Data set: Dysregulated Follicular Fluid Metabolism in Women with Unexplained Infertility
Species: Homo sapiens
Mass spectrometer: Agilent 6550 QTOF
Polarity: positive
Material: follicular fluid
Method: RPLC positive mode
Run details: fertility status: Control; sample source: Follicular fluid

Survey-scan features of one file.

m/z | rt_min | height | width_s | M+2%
425.3047 | 6.65 | 1.4e4 | 20 | -
488.3365 | 6.65 | 1.1e4 | 20 | -
322.2072 | 6.65 | 1.0e4 | 19 | -
488.2992 | 6.65 | 6.9e3 | 25 | -
441.2931 | 6.65 | 4.0e3 | 12 | -
424.2995 | 6.65 | 4.0e3 | 25 | -
328.0786 | 6.65 | 3.6e3 | 12 | -
422.0919 | 6.65 | 3.4e3 | 22 | -
175.0136 | 6.65 | 3.2e3 | 32 | -
503.3002 | 6.69 | 1.7e4 | 12 | -
486.2605 | 6.69 | 1.6e4 | 50 | -
331.1261 | 6.69 | 1.5e4 | 37 | -
644.4421 | 6.69 | 1.3e4 | 26 | -
643.4084 | 6.69 | 1.2e4 | 19 | -
330.2588 | 6.69 | 1.0e4 | 35 | -
632.3775 | 6.69 | 8.4e3 | 14 | -
504.2909 | 6.69 | 7.6e3 | 18 | -
509.2843 | 6.69 | 7.4e3 | 14 | -
406.7798 | 6.69 | 5.4e3 | 19 | -
214.2132 | 6.69 | 4.4e3 | 38 | -
487.3019 | 6.69 | 4.3e3 | 12 | -
743.4234 | 6.69 | 4.1e3 | 19 | -
372.2156 | 6.69 | 4.0e3 | 26 | -
296.2523 | 6.69 | 3.8e3 | 26 | -
400.3221 | 6.69 | 3.1e3 | 15 | -
527.3035 | 6.69 | 3.1e3 | 25 | -
442.2056 | 6.69 | 2.8e3 | 29 | -
502.3499 | 6.74 | 5.3e3 | 17 | -
288.1542 | 6.74 | 5.3e3 | 19 | -
754.4340 | 6.74 | 3.7e3 | 15 | -
164.1414 | 6.74 | 3.2e3 | 19 | -
486.3190 | 6.74 | 2.9e3 | 15 | -
298.1982 | 6.74 | 2.7e3 | 14 | -
145.0478 | 6.74 | 2.2e3 | 12 | -
438.3153 | 6.81 | 1.7e4 | 19 | -
200.1976 | 6.81 | 1.6e4 | 32 | -
518.3467 | 6.81 | 1.5e4 | 19 | -
823.3660 | 6.81 | 7.5e3 | 26 | -
523.3045 | 6.81 | 6.8e3 | 15 | -
227.0807 | 6.81 | 6.0e3 | 30 | -
458.2456 | 6.81 | 6.0e3 | 28 | -
490.2723 | 6.81 | 5.7e3 | 55 | -
489.1286 | 6.81 | 5.7e3 | 35 | -
696.4563 | 6.81 | 5.5e3 | 26 | -
256.1008 | 6.81 | 5.0e3 | 29 | -
277.1033 | 6.81 | 4.9e3 | 35 | -
196.1675 | 6.81 | 4.7e3 | 67 | -
500.2956 | 6.81 | 4.5e3 | 44 | -
508.2637 | 6.81 | 4.0e3 | 23 | -
173.0933 | 6.81 | 3.1e3 | 56 | -
477.2634 | 6.81 | 3.0e3 | 22 | -
532.2844 | 6.81 | 2.6e3 | 19 | -
104.0603 | 6.85 | 1.5e4 | 38 | -
133.0628 | 6.85 | 1.4e4 | 44 | -
339.2453 | 6.85 | 1.1e4 | 22 | -
532.3618 | 6.85 | 1.1e4 | 16 | -
441.2026 | 6.85 | 9.4e3 | 47 | -
127.0361 | 6.85 | 8.8e3 | 92 | -
882.4500 | 6.85 | 6.8e3 | 33 | -
499.1574 | 6.85 | 6.7e3 | 35 | -
350.2274 | 6.85 | 5.8e3 | 38 | -
129.0527 | 6.85 | 4.8e3 | 102 | -
529.3061 | 6.85 | 4.4e3 | 25 | -
147.0626 | 6.85 | 4.2e3 | 35 | -
263.1246 | 6.85 | 4.1e3 | 38 | -
434.1807 | 6.85 | 3.9e3 | 16 | -
867.3624 | 6.85 | 3.8e3 | 19 | -
686.4544 | 6.85 | 3.4e3 | 16 | -
531.2729 | 6.85 | 3.0e3 | 16 | -
653.3274 | 6.90 | 1.7e4 | 16 | -
548.3566 | 6.90 | 1.3e4 | 25 | -
441.7826 | 6.90 | 1.0e4 | 23 | -
676.4030 | 6.90 | 7.4e3 | 12 | -
102.0450 | 6.90 | 7.0e3 | 44 | -
203.1038 | 6.90 | 5.6e3 | 41 | -
485.2678 | 6.90 | 4.7e3 | 47 | -
631.3442 | 6.90 | 4.5e3 | 12 | -
273.1444 | 6.90 | 4.1e3 | 28 | -
309.0859 | 6.90 | 4.0e3 | 12 | -
166.0957 | 6.90 | 3.9e3 | 23 | -
351.2376 | 6.90 | 3.3e3 | 22 | -
209.1866 | 6.90 | 3.3e3 | 60 | -
348.3058 | 6.90 | 3.2e3 | 19 | -
285.2864 | 6.90 | 3.0e3 | 16 | -
213.1242 | 6.90 | 2.9e3 | 25 | -
386.1931 | 6.90 | 2.8e3 | 12 | -
336.2153 | 6.90 | 2.7e3 | 16 | -
716.4113 | 6.90 | 2.7e3 | 16 | -
322.2336 | 6.96 | 1.3e4 | 22 | -
547.3280 | 6.96 | 1.1e4 | 13 | -
221.1141 | 6.96 | 1.0e4 | 51 | -
161.0938 | 6.96 | 9.7e3 | 26 | -
597.3319 | 6.96 | 9.4e3 | 26 | -
305.1699 | 6.96 | 7.2e3 | 35 | -
478.2892 | 6.96 | 6.9e3 | 26 | -
357.2093 | 6.96 | 6.3e3 | 16 | -
546.3747 | 6.96 | 5.9e3 | 16 | -
341.1710 | 6.96 | 4.8e3 | 35 | -
225.1810 | 6.96 | 4.6e3 | 45 | -
251.1916 | 6.96 | 4.6e3 | 26 | -
495.1456 | 6.96 | 4.1e3 | 28 | -
427.2764 | 6.96 | 4.0e3 | 55 | -
798.4602 | 6.96 | 3.9e3 | 16 | -
241.1183 | 6.96 | 3.7e3 | 20 | -
327.2457 | 6.96 | 3.7e3 | 16 | -
294.8576 | 6.96 | 3.6e3 | 16 | -
199.1089 | 6.96 | 3.2e3 | 19 | -
283.2284 | 6.96 | 2.8e3 | 25 | -
444.2344 | 6.96 | 2.5e3 | 22 | -
292.2231 | 6.96 | 2.4e3 | 16 | -
311.1987 | 7.01 | 1.2e4 | 19 | -
562.3723 | 7.01 | 1.2e4 | 19 | -
343.2906 | 7.01 | 9.5e3 | 30 | -
516.3318 | 7.01 | 8.6e3 | 16 | -
240.2286 | 7.01 | 7.3e3 | 33 | -
302.2110 | 7.01 | 6.8e3 | 22 | -
386.2267 | 7.01 | 6.8e3 | 37 | -
327.1536 | 7.01 | 6.4e3 | 34 | -
299.1593 | 7.01 | 5.6e3 | 22 | -
294.2035 | 7.01 | 5.2e3 | 25 | -
500.3725 | 7.01 | 4.9e3 | 16 | -
505.3310 | 7.01 | 4.7e3 | 31 | -
384.1904 | 7.01 | 4.5e3 | 15 | -
882.5576 | 7.01 | 4.1e3 | 25 | -
305.2054 | 7.01 | 3.8e3 | 77 | -
641.4287 | 7.01 | 3.3e3 | 16 | -
603.3342 | 7.01 | 3.3e3 | 13 | -
635.1110 | 7.01 | 3.1e3 | 23 | -
223.0724 | 7.01 | 2.9e3 | 12 | -
381.2543 | 7.01 | 2.9e3 | 19 | -
576.3860 | 7.07 | 1.1e4 | 15 | -
233.1867 | 7.07 | 9.8e3 | 52 | -
339.2270 | 7.07 | 9.1e3 | 26 | -
142.0750 | 7.07 | 7.0e3 | 75 | -
207.1709 | 7.07 | 6.7e3 | 58 | -
249.1085 | 7.07 | 5.8e3 | 117 | -
219.1707 | 7.07 | 5.0e3 | 150 | -
429.2964 | 7.07 | 5.0e3 | 22 | -
257.2209 | 7.07 | 4.4e3 | 22 | -
355.1497 | 7.07 | 4.1e3 | 35 | -
195.1135 | 7.07 | 3.9e3 | 18 | -
265.2111 | 7.07 | 3.8e3 | 65 | -
351.2096 | 7.07 | 3.8e3 | 101 | -
215.1396 | 7.07 | 3.7e3 | 106 | -
325.1395 | 7.07 | 3.6e3 | 36 | -
535.2849 | 7.07 | 3.2e3 | 27 | -
237.1578 | 7.07 | 2.8e3 | 36 | -
251.0673 | 7.07 | 2.8e3 | 12 | -
221.1862 | 7.07 | 2.6e3 | 45 | -
203.1768 | 7.07 | 2.4e3 | 32 | -
281.2220 | 7.12 | 1.4e4 | 40 | -
139.1201 | 7.12 | 1.0e4 | 43 | -
538.3303 | 7.12 | 9.7e3 | 27 | -
395.1411 | 7.12 | 8.5e3 | 35 | -
592.3822 | 7.12 | 8.4e3 | 22 | -
133.0989 | 7.12 | 8.2e3 | 251 | -
157.0985 | 7.12 | 7.9e3 | 142 | -
214.2497 | 7.12 | 6.7e3 | 26 | -
161.1298 | 7.12 | 6.4e3 | 98 | -
261.1936 | 7.12 | 6.2e3 | 26 | -
362.3004 | 7.12 | 5.3e3 | 69 | -
235.1312 | 7.12 | 5.1e3 | 86 | -
469.2870 | 7.12 | 5.0e3 | 38 | -
267.1689 | 7.12 | 4.8e3 | 23 | -
189.1610 | 7.12 | 4.5e3 | 66 | -
289.1725 | 7.12 | 4.2e3 | 33 | -
533.0330 | 7.12 | 3.9e3 | 12 | -
189.1243 | 7.12 | 3.7e3 | 76 | -
347.1215 | 7.12 | 3.7e3 | 23 | -
511.4029 | 7.12 | 3.1e3 | 13 | -
179.0812 | 7.12 | 3.0e3 | 30 | -
268.1236 | 7.12 | 2.4e3 | 22 | -
697.3531 | 7.17 | 1.4e4 | 16 | -
141.0676 | 7.17 | 1.4e4 | 75 | -
131.0834 | 7.17 | 1.2e4 | 95 | -
606.3971 | 7.17 | 9.1e3 | 19 | -
201.1605 | 7.17 | 8.0e3 | 52 | -
489.2654 | 7.17 | 7.3e3 | 30 | -
155.0828 | 7.17 | 6.9e3 | 65 | -
720.4288 | 7.17 | 5.9e3 | 12 | -
153.0663 | 7.17 | 5.8e3 | 36 | -
199.1447 | 7.17 | 5.7e3 | 58 | -
163.1100 | 7.17 | 5.3e3 | 183 | -
590.4033 | 7.17 | 5.1e3 | 32 | -
842.4854 | 7.17 | 5.1e3 | 12 | -
175.1449 | 7.17 | 4.7e3 | 102 | -
229.1541 | 7.17 | 4.0e3 | 56 | -
211.1435 | 7.17 | 3.8e3 | 75 | -
225.1583 | 7.17 | 3.1e3 | 26 | -
226.2495 | 7.17 | 3.0e3 | 21 | -
285.1833 | 7.17 | 2.8e3 | 15 | -
423.1355 | 7.17 | 2.7e3 | 19 | -
159.1143 | 7.22 | 1.3e4 | 92 | -
239.1758 | 7.22 | 1.2e4 | 46 | -
313.1161 | 7.22 | 1.2e4 | 30 | -
454.3095 | 7.22 | 1.1e4 | 40 | -
380.1536 | 7.22 | 1.0e4 | 33 | -
391.1582 | 7.22 | 1.0e4 | 30 | -
171.1143 | 7.22 | 7.7e3 | 79 | -
392.2426 | 7.22 | 7.3e3 | 33 | -
